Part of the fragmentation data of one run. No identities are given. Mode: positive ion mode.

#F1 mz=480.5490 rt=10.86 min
strong (>30%): 480.5477
medium (5-30%): 300.3336 338.3653 356.3935
weak (<5%): 107.0538 201.0401 202.0939 217.0408 282.3154 301.3364 307.0620 357.3879 365.1662

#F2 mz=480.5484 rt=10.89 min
strong (>30%): 480.5462
medium (5-30%): 356.3842
weak (<5%): 234.1297 256.2984 282.3151 300.3245 324.3612 358.3930 367.4178 444.8413

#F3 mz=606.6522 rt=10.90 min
strong (>30%): 606.6563
medium (5-30%): 296.3362 323.3293 352.3923 590.6596
weak (<5%): 116.9571 140.0372 170.1908 211.0530 243.0216 244.2678 267.2736 268.2718 282.3162 284.3224 286.2963 297.3423 298.3104 300.3196 328.3546 341.3954 352.3608 356.3858 362.0952 591.6773 603.4333 604.6547 604.6903

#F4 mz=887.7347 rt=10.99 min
strong (>30%): 757.5989 758.5978
medium (5-30%): 195.1014 207.0971 240.0678 253.0724 436.2872 449.2852 461.3618 479.3814 501.3544 502.3545 505.3447 551.4977 573.4843 574.4856 645.4935 757.4913 759.6006 869.7347 870.7426 887.7271
weak (<5%): 459.3542 633.5161 699.5325 713.5770 729.5925 756.5744

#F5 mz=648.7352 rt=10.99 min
strong (>30%): 648.7357
medium (5-30%): 118.1238 646.7142
weak (<5%): 211.1548 313.2686 338.3807 340.3737 386.9951

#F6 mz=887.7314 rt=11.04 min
strong (>30%): 757.5963 758.5992
medium (5-30%): 501.3476 573.4906 745.6113 759.5898 869.7157 887.7347
weak (<5%): 96.0971 207.0950 209.1082 240.0659 279.2283 391.2822 447.3420 449.2832 502.3432 520.3723 552.5084 560.3745 573.3839 575.4213 629.4437 631.4861 645.4856 687.5389 756.5966 870.7228

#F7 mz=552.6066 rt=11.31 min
strong (>30%): 296.3312 356.3846 550.6249 552.6012
medium (5-30%): 284.3286 297.3360 338.3736 340.3951 357.3939
weak (<5%): 101.0694 111.1158 115.9660 200.1984 233.0958 240.2102 267.2672 270.3059 282.3069 283.3098 285.3271 298.3141 298.3514 300.3230 311.3434 321.2465 322.3416 535.5961 549.6146

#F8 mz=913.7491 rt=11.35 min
strong (>30%): 658.5089 783.6143 784.6177 913.7364
medium (5-30%): 265.1414 319.2333 337.2364 375.2548 391.2878 407.2436 461.3577 462.3655 501.3472 505.3510 527.3688 545.3565 573.4092 577.5366 578.5135 599.5037 659.5242 671.4925 671.5273 683.4796 741.5981 785.6249 895.7261 909.7305

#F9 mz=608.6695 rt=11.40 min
strong (>30%): 606.6516 608.6648
medium (5-30%): 267.2608 281.2942 282.2768 284.2926 284.3307 296.3250 310.3076 327.3393 328.3567 352.3864 354.3710
weak (<5%): 285.2955 298.3080 309.3200 311.3102 312.3326 323.3232 324.3348 329.3623 354.3209 371.3672 372.3830 523.5908 565.5559 593.6997 605.6867

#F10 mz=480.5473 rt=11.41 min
strong (>30%): 480.5461
medium (5-30%): 310.3398 328.3445 356.3904
weak (<5%): 118.1246 167.0413 211.1059 238.1044 244.2479 256.3068 282.3132 300.3425 322.1319 405.2411

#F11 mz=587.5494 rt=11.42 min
strong (>30%): 587.5463
weak (<5%): 284.3310 315.1790 326.3280 585.5498

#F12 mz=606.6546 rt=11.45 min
strong (>30%): 606.6559
medium (5-30%): 267.2731 284.2912 310.3150 352.3969 604.6622
weak (<5%): 197.2401 226.1055 244.2665 268.2723 282.2944 286.3095 295.2936 296.2899 296.3351 298.3081 300.3225 313.3596 323.3329 328.3505 338.3365 338.3786 340.3571 353.3641 370.3757 565.5215 565.5731 590.6690

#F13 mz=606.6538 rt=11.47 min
strong (>30%): 606.6542
medium (5-30%): 267.2686 282.2846 284.2919 284.3248 296.3000 296.3306 310.3084 323.3326 328.3551 352.3907 354.3701 604.6593
weak (<5%): 137.1374 249.1444 261.1091 266.2839 282.3141 298.3088 353.3859 356.3847 534.5793 569.5368 590.6360 604.4540

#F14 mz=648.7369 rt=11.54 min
strong (>30%): 648.7354
medium (5-30%): 300.3286 328.3595 340.3887 562.6266 646.7253
weak (<5%): 282.2837 351.4046 380.3853 441.4079 483.2856

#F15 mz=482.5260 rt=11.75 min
strong (>30%): 328.3576 480.5510
medium (5-30%): 256.2991 310.3451 312.3641 320.1331 329.3629 356.3898 357.3870
weak (<5%): 172.2029 229.0282 244.2678 311.3421

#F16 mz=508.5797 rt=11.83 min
strong (>30%): 508.5787
medium (5-30%): 356.3869
weak (<5%): 256.2980 257.3049 272.2931 284.3297 338.3762 357.3868 505.3242 506.3310

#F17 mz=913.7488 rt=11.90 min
strong (>30%): 783.6111 784.6108 913.7484
medium (5-30%): 309.1280 319.2542 335.2020 447.3431 489.3571 501.3445 515.3802 527.3651 577.5193 578.5150 579.5316 599.3606 599.5030 629.4407 658.5017 771.6038 783.4711 784.5361 785.6146 786.6259 797.6600 825.6613 826.6547 895.7422 897.7800

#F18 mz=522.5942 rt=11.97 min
strong (>30%): 522.5937
medium (5-30%): 296.3235 520.5767
weak (<5%): 100.1196 150.0652 186.0180 188.1163 223.0991 242.2907 247.2065 267.0815 268.3004 270.3100 271.2905 271.3144 286.3154 302.9533 306.1366 328.3599 335.2594 356.3918 370.4079 505.2947 506.5645 507.5513

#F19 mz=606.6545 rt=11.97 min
strong (>30%): 606.6531
medium (5-30%): 267.2651 270.3111 296.3303 323.3258 328.3564 340.3913 352.3893
weak (<5%): 153.9800 226.2723 253.2771 266.2834 268.2763 269.1988 282.2760 282.3107 284.3200 285.3364 297.3435 298.2729 298.3120 300.3253 312.3584 338.3759 353.4018 354.3998 520.5810 604.6600

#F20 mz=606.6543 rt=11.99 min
strong (>30%): 606.6537
medium (5-30%): 267.2663 296.3278 300.3297 323.3353 340.3947 590.6471 604.6746
weak (<5%): 177.0829 181.0578 268.2782 282.3202 284.3283 310.3495 312.3676 324.3358 326.3812 328.3553 339.3846 341.3936 348.3240 352.3974 354.3656 356.3764 380.4359 604.5511 604.6371

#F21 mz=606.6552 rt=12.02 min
strong (>30%): 606.6538
medium (5-30%): 267.2705 282.3177 296.3276 300.3239 323.3290 352.3940
weak (<5%): 123.0434 177.0894 283.3127 284.2996 284.3286 297.3234 322.3458 324.3302 326.3820 328.3289 328.3656 338.3823 340.3883 342.3718 351.3384 354.3742 394.4310 524.9896 590.6644 591.6493 604.6496

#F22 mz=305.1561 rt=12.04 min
strong (>30%): 305.1566
medium (5-30%): 212.2334
weak (<5%): 263.1271

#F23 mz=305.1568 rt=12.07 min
strong (>30%): 305.1576
medium (5-30%): 212.2360 303.1401
weak (<5%): 98.0651 143.9458 231.0547 303.1916

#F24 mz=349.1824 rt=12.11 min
strong (>30%): 349.1825
medium (5-30%): 347.1736
weak (<5%): 133.0165 215.0308 225.1121 321.9577 347.1381

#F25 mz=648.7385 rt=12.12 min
strong (>30%): 648.7343
medium (5-30%): 212.2387 328.3519 341.4007 646.6862
weak (<5%): 239.2371 260.1306 325.3353 340.3981 381.3733 382.1356 437.7766 590.6682 592.6904 593.6569 594.6888

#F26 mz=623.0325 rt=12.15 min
strong (>30%): 477.9890 540.0059 558.0172 620.7086 623.0323
medium (5-30%): 125.9948 289.9403 290.9273 331.9504 333.9505 351.9586 352.9428 373.9624 391.9729 393.9699 395.9620 413.9766 415.9723 416.9681 455.9851 457.9834 475.9931 541.0067 621.4218
weak (<5%): 274.9343 353.9645 394.9703 478.9926

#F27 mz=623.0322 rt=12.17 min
strong (>30%): 477.9882 540.0057 558.0175 623.0319
medium (5-30%): 245.9393 287.9524 289.9439 290.9268 309.9534 329.9547 331.9530 351.9632 352.9411 393.9700 413.9768 415.9729 455.9861 457.9808 475.9928 541.0074 620.7036
weak (<5%): 291.9371 292.9227 311.9478 353.9549 494.0050 495.9970 519.9953

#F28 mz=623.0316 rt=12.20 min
strong (>30%): 477.9887 540.0068 558.0178 623.0300
medium (5-30%): 269.9406 274.9322 287.9452 289.9458 311.9483 331.9527 351.9580 352.9428 391.9726 393.9709 395.9666 413.9719 415.9730 455.9883 457.9835 475.9916 478.9865 541.0086 620.7024
weak (<5%): 216.9250 226.9527 247.9323 349.9660 353.9511

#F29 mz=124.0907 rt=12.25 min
strong (>30%): 124.0905
medium (5-30%): 106.0681 107.0664 122.0903
weak (<5%): 107.0474 109.0748

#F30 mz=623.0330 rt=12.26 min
strong (>30%): 477.9879 540.0052 558.0145 623.0317
medium (5-30%): 125.9953 204.9777 269.9396 289.9403 290.9297 309.9468 329.9558 331.9515 333.9453 351.9581 353.9545 393.9706 413.9780 415.9721 455.9882 475.9925 478.9873 541.0134 620.7104
weak (<5%): 274.9303 291.9347 336.9482 457.9769 559.0119

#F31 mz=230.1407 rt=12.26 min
strong (>30%): 124.0908 148.0896 230.1414
medium (5-30%): 107.0651 149.0846 150.0856 172.0882 189.1151 190.1143
weak (<5%): 108.0703 125.0512 125.0888 126.0823 131.0647 132.0486 147.0828 148.0562 157.0718 159.0791 173.0897 191.1211 212.2411 213.1212 215.1060 216.1262

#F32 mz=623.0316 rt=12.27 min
strong (>30%): 477.9868 540.0050 558.0168 623.0330
medium (5-30%): 289.9459 329.9592 331.9539 349.9669 351.9580 352.9417 353.9518 373.9622 393.9705 413.9757 415.9698 455.9876 475.9892 541.0130 620.7043
weak (<5%): 204.9702 247.9300 269.9391 274.9315 287.9444 290.9284 309.9448 478.9824 559.0171

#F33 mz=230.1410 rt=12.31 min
strong (>30%): 124.0908 230.1410
medium (5-30%): 107.0652 148.0894 149.0849 189.1155
weak (<5%): 108.0681 118.9731 122.0755 125.0745 125.0944 129.9699 140.0670 147.0652 147.0990 150.0866 172.0929 174.0825 188.1144 190.1107 213.1128 214.1042

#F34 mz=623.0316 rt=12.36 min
strong (>30%): 477.9887 540.0054 558.0135 623.0331
medium (5-30%): 289.9430 290.9269 331.9521 351.9615 353.9578 393.9673 395.9641 413.9748 415.9717 455.9874 457.9862 475.9930 478.9865 541.0094
weak (<5%): 269.9389 287.9508 292.9297 329.9558 349.9591 352.9465 354.9410 373.9616 391.9717 559.0247

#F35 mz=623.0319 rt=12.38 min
strong (>30%): 477.9891 540.0072 558.0166 623.0332
medium (5-30%): 287.9467 289.9442 331.9527 351.9589 353.9553 393.9704 395.9668 413.9761 415.9721 455.9885 457.9811 475.9920 541.0089
weak (<5%): 269.9357 274.9324 290.9282 291.9382 329.9563 352.9490 478.9875 493.9998 559.0184

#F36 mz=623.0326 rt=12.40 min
strong (>30%): 477.9890 540.0062 623.0319
medium (5-30%): 289.9439 331.9525 351.9605 393.9708 413.9749 415.9722 455.9879 457.9822 475.9917 478.9887 541.0104 558.0171
weak (<5%): 287.9469 329.9583 333.9493 353.9561 373.9601 395.9666 416.9637 559.0206

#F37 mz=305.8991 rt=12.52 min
strong (>30%): 172.8639 226.8956
medium (5-30%): 113.9692 121.1047 132.9731 135.9807 171.8831 190.8714 190.8898 197.8779 198.9070 200.8645 205.9110 207.9014 208.8887 210.9257 215.9064 218.8668 222.9778 224.8976 227.8918 246.8635 252.9033 253.8771 254.8889 262.9054 282.8529 282.8835

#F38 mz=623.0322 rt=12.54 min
strong (>30%): 477.9881 540.0048 558.0163 623.0320
medium (5-30%): 289.9435 331.9535 351.9601 373.9630 393.9698 413.9764 415.9723 455.9868 457.9832 475.9930 541.0093
weak (<5%): 125.9957 267.9430 269.9382 287.9484 290.9279 291.9395 333.9482 353.9558 395.9673 478.9836 559.0166

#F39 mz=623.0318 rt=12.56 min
strong (>30%): 477.9897 540.0059 558.0166 623.0316
medium (5-30%): 287.9469 289.9435 331.9527 351.9614 393.9700 413.9757 415.9730 455.9865 457.9828 475.9923 478.9876 541.0093
weak (<5%): 269.9373 290.9267 291.9364 329.9574 333.9499 353.9530 373.9610 395.9650 559.0195

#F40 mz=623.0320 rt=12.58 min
strong (>30%): 477.9886 540.0057 558.0162 623.0317
medium (5-30%): 289.9433 331.9536 351.9590 353.9554 393.9701 413.9758 415.9720 455.9871 457.9808 475.9934 478.9874 541.0079
weak (<5%): 269.9381 287.9474 290.9291 291.9385 329.9581 333.9485 373.9634 395.9673 559.0201

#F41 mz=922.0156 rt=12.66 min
strong (>30%): 922.0139
medium (5-30%): 622.0435
weak (<5%): 257.9633 301.0668 326.9340 354.8225 477.1537 505.2088 524.3807 552.4178 553.2911 644.0149 653.2900 662.7748 705.9897 707.0380 726.2336 729.9531 739.9517 743.4933 746.9692 818.6983 826.5814

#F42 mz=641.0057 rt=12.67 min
strong (>30%): 602.0221 622.0328
medium (5-30%): 238.9159 250.9485 262.8138 266.9102 289.9432 380.9018 396.9135 405.8962 412.8925 436.8122 455.9811 489.7694 525.7945 533.9714 540.0215 554.4393 582.0145 603.0435

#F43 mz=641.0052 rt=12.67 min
strong (>30%): 602.0199 622.0270
medium (5-30%): 194.9645 254.1002 408.8255 409.6756 461.4101 499.9018 516.8611 569.7115 603.0226 608.5706 637.9755
weak (<5%): 224.9381 250.9346 320.9936 347.9518 416.2341 465.8843 468.9020 475.2415 494.2441 537.6292 582.0471 607.8461

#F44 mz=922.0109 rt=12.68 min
strong (>30%): 922.0125
medium (5-30%): 622.0352 705.9717
weak (<5%): 230.8963 250.9452 338.8349 457.8790 532.1522 545.1161 586.9058 602.0253 623.0126 638.7994 641.7717 677.9637 703.2261 720.1483 730.9130 840.2341 918.1992

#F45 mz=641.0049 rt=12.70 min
strong (>30%): 602.0221
medium (5-30%): 140.0089 168.9476 230.0172 232.9859 253.9934 266.9227 384.8170 447.8240 455.9746 474.7270 493.1306 495.0717 497.4064 515.7199 518.0111 538.0189 539.2631 539.9891 573.9085 582.0154 601.9702 603.0140 612.7394 622.0261 623.0387 637.9555 641.0124

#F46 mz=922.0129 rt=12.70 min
strong (>30%): 922.0130
medium (5-30%): 622.0295 705.9695
weak (<5%): 156.8921 169.0379 179.9825 266.9119 392.0420 466.7909 489.7291 510.4073 552.0384 565.9803 608.9275 615.3594 623.0215 627.5140 669.4177 677.9576 695.9878 698.9185 711.4780 722.1179 758.8393 772.9709 821.3317 832.4926 911.6382

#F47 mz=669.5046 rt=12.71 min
strong (>30%): 622.0317
medium (5-30%): 540.0006 602.0281 603.0175 623.0306
weak (<5%): 187.1131 239.9138 250.9366 284.9130 355.2349 369.0117 453.8784 475.9777 477.9833 498.7714 530.2205 536.6793 581.8494 599.6334 601.9301 604.7955 624.0286 629.9783 639.9529 641.0038 647.9675 648.9948

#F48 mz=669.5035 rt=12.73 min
strong (>30%): 622.0230
medium (5-30%): 540.0169 602.0297 623.0334 624.0364
weak (<5%): 105.0430 270.9827 290.9572 327.0120 333.9648 415.9759 432.0128 432.7567 464.7382 501.9914 505.8837 538.9105 541.0247 559.0322 570.9931 580.9095 582.0106 587.1778 603.0202 648.9908

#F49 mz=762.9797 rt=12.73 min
strong (>30%): 602.0189 677.9685 695.9763 721.9561 739.9643
medium (5-30%): 174.9035 457.9737 477.9787 502.0113 519.9913 540.0035 569.6170 581.7646 603.0427 603.7319 622.0281 677.8338 678.9916 693.9492 693.9937 696.9758 705.9930 711.9628 713.9638 718.9771 722.9448 723.9646 740.9764

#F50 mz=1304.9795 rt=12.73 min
strong (>30%): 622.0292 701.9627 703.9696
medium (5-30%): 683.9385 685.9431 702.9633 704.9432 705.9799 724.9855 921.6057 1304.9971
weak (<5%): 599.0498 676.4989 711.9481 711.9742 756.9983 802.7424 888.9209 891.9276 897.1781 933.9390 939.1135 1011.6504 1103.6967 1178.7236 1188.8290 1244.0317 1278.4204

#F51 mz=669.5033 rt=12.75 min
strong (>30%): 602.0237 622.0282
medium (5-30%): 540.0051 623.0270 641.0067
weak (<5%): 309.9907 349.8235 369.0179 396.9664 424.7409 433.9667 478.9164 518.9766 523.2705 534.1229 540.9099 550.7451 562.0135 601.9623 603.0128 621.7402 621.9316 628.9797 641.5244 648.9801 649.4705 658.0493 666.2975

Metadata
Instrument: impact
Study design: Extracts of Trachymyrmex septentrionalis fungus garden and ants (adults, and treated groups) colonized or treated with three Trichoderma strains, compared with PBS control. The design aims to profile metabolites produced by Trichoderma in fungus gardens.
Sample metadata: material: sulfonamide standard mix; run type: standard
Data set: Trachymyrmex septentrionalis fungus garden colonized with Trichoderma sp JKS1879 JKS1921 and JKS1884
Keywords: Fungus garden, Trichoderma
MassIVE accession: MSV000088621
